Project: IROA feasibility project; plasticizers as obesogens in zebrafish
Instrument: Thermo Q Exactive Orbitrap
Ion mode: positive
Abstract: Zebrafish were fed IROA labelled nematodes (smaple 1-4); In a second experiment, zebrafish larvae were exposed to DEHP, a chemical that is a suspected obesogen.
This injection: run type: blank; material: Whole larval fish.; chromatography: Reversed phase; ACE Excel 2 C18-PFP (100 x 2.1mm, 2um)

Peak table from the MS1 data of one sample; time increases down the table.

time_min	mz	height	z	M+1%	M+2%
15.21	443.238	1.4e5	1	30	-
15.21	438.283	8.6e4	1	32	-
15.21	143.106	5.8e4	-	-	-
15.21	403.247	5.2e4	1	30	-
15.21	81.521	4.6e4	-	-	-
15.22	253.288	5.9e4	-	-	-
15.22	312.325	4.2e4	-	-	-
15.24	221.153	1.3e5	1	15	-
15.24	280.263	5.6e4	1	19	-
15.25	85.076	8.5e4	-	-	-
15.27	429.261	2.0e5	1	24	-
15.27	109.522	1.2e5	-	-	-
15.27	424.307	4.7e4	1	27	-
15.27	438.379	3.7e4	1	25	-
15.28	88.076	1.6e5	-	-	-
15.28	111.522	3.8e4	-	-	-
15.28	85.076	7.9e4	-	-	-
15.28	81.520	5.0e4	-	-	-
15.30	90.526	1.1e5	-	-	-
15.31	327.323	4.7e4	-	-	-
15.32	283.262	4.2e4	1	20	-
15.33	687.203	4.5e4	-	-	-
15.33	684.204	1.8e5	-	-	-
15.35	85.076	7.5e4	-	-	-
15.36	378.334	4.0e4	1	18	-
15.36	338.342	5.9e4	1	25	-
15.36	394.353	5.7e4	1	21	-
15.36	356.351	4.7e4	-	-	-
15.37	84.057	4.8e4	-	-	-
15.38	81.521	3.9e4	-	-	-
15.40	686.202	9.0e4	-	-	-
15.41	434.465	4.2e4	1	30	-
15.41	85.076	8.5e4	-	-	-
15.43	119.086	2.1e5	1	11	-
15.43	84.057	4.6e4	-	-	-
15.44	352.319	3.7e4	1	32	-
15.45	85.076	5.8e4	-	-	-
15.45	217.159	4.3e4	1	22	-
15.45	221.153	1.9e5	1	15	-
15.45	88.076	1.5e5	-	-	-
15.45	355.281	3.7e4	-	-	-
15.46	350.325	6.4e4	1	28	-
15.46	228.232	4.6e4	1	18	-
15.48	685.200	1.3e5	-	-	-
15.48	433.994	4.5e4	-	-	-
15.48	81.520	4.3e4	-	-	-
15.48	279.158	1.2e5	1	21	-
15.50	251.047	9.7e4	1	14	-
15.50	167.034	3.8e4	-	-	-
15.51	407.278	7.0e4	1	32	-
15.51	429.261	6.3e4	1	24	-
15.51	90.526	9.8e4	-	-	-
15.52	84.058	4.5e4	-	-	-
15.52	81.520	3.6e4	-	-	-
15.54	90.526	9.5e4	-	-	-
15.54	85.076	8.4e4	-	-	-
15.56	433.980	3.7e4	-	-	-
15.57	286.309	5.1e4	1	19	-
15.57	84.058	4.6e4	-	-	-
15.58	135.080	9.4e4	-	-	-
15.58	119.086	4.4e4	-	-	-
15.58	311.255	3.8e4	-	-	-
15.58	289.273	3.7e4	-	-	-
15.59	90.526	9.2e4	-	-	-
15.60	371.315	4.8e4	1	28	-
15.61	328.322	3.6e4	-	-	-
15.62	311.294	1.1e5	1	21	-
15.62	85.076	8.8e4	-	-	-
15.65	433.979	3.6e4	-	-	-
15.68	85.076	9.9e4	-	-	-
15.68	81.045	9.0e4	-	-	-
15.68	167.055	4.0e4	-	-	-
15.68	559.132	2.5e5	1	52	32
15.68	223.063	1.7e5	-	-	-
15.68	519.138	1.3e5	1	52	37
15.68	90.526	9.3e4	-	-	-
15.68	537.148	8.2e4	1	55	33
15.68	331.189	7.5e4	1	25	-
15.68	297.080	5.3e4	1	28	20
15.68	582.208	4.0e4	1	48	34
15.68	149.044	3.8e4	-	-	-
15.69	190.071	6.2e4	-	-	-
15.69	433.991	5.2e4	-	-	-
15.70	83.080	4.0e4	-	-	-
15.70	85.076	1.7e5	-	-	-
15.70	110.071	8.4e4	-	-	-
15.71	926.271	4.2e4	-	-	-
15.71	74.060	1.5e5	-	-	-
15.71	71.085	6.3e4	-	-	-
15.71	81.520	4.2e4	-	-	-
15.72	88.076	1.6e5	-	-	-
15.72	84.081	4.5e4	-	-	-
15.73	90.976	1.2e5	-	-	-
15.73	71.085	1.2e5	-	-	-
15.73	116.053	4.2e4	-	-	-
15.74	235.205	6.5e4	-	-	-
15.74	325.309	4.7e4	-	-	-
15.74	721.572	5.0e4	-	-	-
15.74	389.266	4.0e4	-	-	-
15.74	256.299	1.8e5	1	22	-
15.74	411.211	5.1e4	-	-	-
15.74	81.520	4.6e4	-	-	-
15.74	123.079	3.6e4	-	-	-
15.75	85.101	6.0e4	-	-	-
15.75	241.891	4.9e4	-	-	-
15.75	85.076	1.5e5	-	-	-
15.76	71.085	1.6e5	1	5	-
15.76	90.526	1.2e5	-	-	-
15.76	71.083	3.5e4	-	-	-
15.76	316.282	3.5e4	-	-	-
15.76	83.080	5.1e4	-	-	-
15.77	304.298	1.4e5	-	-	-
15.77	393.199	7.3e4	-	-	-
15.77	243.188	7.6e4	-	-	-
15.77	370.355	6.9e4	-	-	-
15.77	433.993	5.4e4	-	-	-
15.77	90.976	1.3e5	-	-	-
15.77	84.057	9.3e4	-	-	-
15.77	219.175	8.1e4	-	-	-
15.77	924.270	5.6e4	-	-	-
15.77	83.040	5.4e4	-	-	-
15.79	243.390	6.4e4	-	-	-
15.79	85.101	5.5e4	-	-	-
15.79	356.350	6.6e4	-	-	-
15.79	721.581	6.1e4	-	-	-
15.80	81.045	2.1e5	-	-	-
15.80	99.055	2.0e5	-	-	-
15.80	97.076	8.7e4	-	-	-
15.80	83.041	4.4e4	-	-	-
15.80	211.206	3.5e4	-	-	-
15.81	926.272	4.4e4	1	28	-
15.82	313.273	6.7e4	-	-	-
15.82	646.538	4.8e4	1	46	-
15.82	127.111	2.1e5	-	-	-
15.82	422.290	1.3e5	1	32	-
15.82	427.243	1.0e5	1	31	-
15.83	405.262	1.2e5	1	27	-
15.83	331.284	8.8e4	-	-	-
15.83	270.277	6.6e4	-	-	-
15.83	109.101	4.7e4	-	-	-
15.83	85.076	1.5e5	-	-	-
15.83	686.199	6.0e4	-	-	-
15.83	84.058	7.5e4	-	-	-
15.84	925.269	4.6e4	-	-	-
15.85	123.079	3.9e4	-	-	-
15.86	242.386	1.5e5	1	21	-
15.86	83.080	4.3e4	-	-	-
15.87	476.328	4.0e4	-	-	-
15.87	81.520	5.1e4	-	-	-
15.87	83.041	4.3e4	-	-	-
15.88	90.526	1.1e5	-	-	-
15.88	84.057	6.2e4	-	-	-
15.90	81.520	3.8e4	-	-	-
15.92	90.526	9.5e4	-	-	-
15.92	453.242	9.1e4	-	-	-
15.93	242.382	6.9e4	-	-	-
15.93	85.076	1.1e5	-	-	-
15.94	88.076	1.4e5	-	-	-
15.94	84.057	6.0e4	-	-	-
15.98	85.076	1.2e5	-	-	-
15.98	99.055	7.6e4	-	-	-
15.99	84.058	5.3e4	-	-	-
16.00	434.466	5.1e4	-	-	-
16.02	88.076	1.5e5	-	-	-
16.04	337.235	3.4e5	1	22	3
16.04	332.279	2.6e5	1	21	4
16.04	85.076	7.4e4	-	-	-
16.05	360.309	3.6e4	-	-	-
16.05	84.058	5.5e4	-	-	-
16.05	259.189	5.4e4	1	9	-
16.05	157.122	3.7e4	-	-	-
16.05	83.041	4.0e4	-	-	-
16.08	313.273	1.8e5	1	23	-
16.08	239.236	3.8e4	-	-	-
16.09	256.263	2.1e5	1	17	-
16.09	85.076	7.9e4	-	-	-
16.09	255.231	7.8e4	1	21	-
16.09	84.058	4.2e4	-	-	-
16.09	113.071	4.1e4	-	-	-
16.09	123.079	4.0e4	-	-	-
16.10	389.266	7.5e4	1	27	-
16.11	429.261	3.5e4	-	-	-
16.12	434.466	4.9e4	-	-	-
16.13	85.076	1.6e5	-	-	-
16.13	74.060	1.5e5	-	-	-
16.14	127.112	2.1e5	-	-	-
16.14	85.076	1.6e5	-	-	-
16.15	422.291	5.3e4	-	-	-
16.16	427.243	4.4e4	1	30	-
16.17	99.055	9.6e4	-	-	-
16.17	282.279	1.6e5	1	19	-
16.19	452.240	3.0e5	-	-	-
16.19	437.231	1.8e5	-	-	-
16.19	85.076	1.9e5	-	-	-
16.19	393.199	7.5e4	-	-	-
16.19	84.058	4.8e4	-	-	-
16.21	84.057	4.5e4	-	-	-
16.23	88.076	1.5e5	-	-	-
16.23	90.976	1.4e5	-	-	-
16.23	352.340	3.7e4	-	-	-
